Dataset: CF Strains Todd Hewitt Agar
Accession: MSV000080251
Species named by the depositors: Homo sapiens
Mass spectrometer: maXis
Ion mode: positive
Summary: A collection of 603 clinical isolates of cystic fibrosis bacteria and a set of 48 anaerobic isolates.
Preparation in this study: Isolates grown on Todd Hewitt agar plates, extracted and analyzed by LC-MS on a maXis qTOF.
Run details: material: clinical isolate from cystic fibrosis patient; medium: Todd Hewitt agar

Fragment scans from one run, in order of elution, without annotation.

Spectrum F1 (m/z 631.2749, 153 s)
vs, >50%:
263.1054 631.2797
s, 20-50%:
129.0990 166.0594 501.2281
m, 5-20%:
244.1640 285.1196 329.1877 351.1734 374.1326

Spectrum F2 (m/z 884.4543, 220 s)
vs, >50%:
884.4565
s, 20-50%:
516.2827 710.3536
m, 5-20%:
342.1811 517.2851 597.2736 598.2729 682.3610 711.3525 767.3710

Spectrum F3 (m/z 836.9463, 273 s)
vs, >50%:
344.1785 725.4163
s, 20-50%:
212.1011 331.1577 345.1842 440.2545 665.3696 726.4198 835.0012 836.9423

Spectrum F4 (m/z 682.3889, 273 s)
vs, >50%:
360.1921
s, 20-50%:
263.1390 361.1996 453.2413 653.3578
m, 5-20%:
226.1169 229.1551 230.1151 340.1595 635.3470

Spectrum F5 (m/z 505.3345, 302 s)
vs, >50%:
505.3358
m, 5-20%:
80.9773 179.1205 229.1540 246.9554 267.0577 302.0397 309.1392 339.2206 401.1319

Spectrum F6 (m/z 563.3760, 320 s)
vs, >50%:
563.3792
m, 5-20%:
86.1003 116.0693 131.0057 253.1253 278.9898 295.1895 321.0510 448.8177 561.3658

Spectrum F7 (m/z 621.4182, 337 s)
vs, >50%:
621.4203
m, 5-20%:
120.0565 144.9819 153.0007 168.0145 223.0615 398.8214 407.0013 470.6912 534.0589

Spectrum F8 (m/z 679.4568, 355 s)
vs, >50%:
679.4548
s, 20-50%:
477.0122
m, 5-20%:
88.0274 121.0778 371.7295 407.2169 484.9818 600.9041 658.5308 675.5555

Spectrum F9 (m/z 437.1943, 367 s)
vs, >50%:
437.1946
m, 5-20%:
129.1037 222.1485 276.9985 299.2067 303.1153 304.1268 371.3021 395.2020
w, <5%:
278.9075

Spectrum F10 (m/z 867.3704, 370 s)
vs, >50%:
453.1665
s, 20-50%:
454.1707
m, 5-20%:
437.1845 448.2413 453.2293 454.2225 455.1692
w, <5%:
454.2589 455.1151 834.9512

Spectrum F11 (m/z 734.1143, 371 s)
vs, >50%:
437.1891
s, 20-50%:
233.1721 438.1983
m, 5-20%:
173.1187 251.1968 333.0946 427.7159 436.9207 556.5537 715.5281

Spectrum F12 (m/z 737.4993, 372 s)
vs, >50%:
737.5013
s, 20-50%:
437.1960
m, 5-20%:
115.0438 138.9872 151.0084 151.9822 233.1704 397.1682 438.2052 567.0048
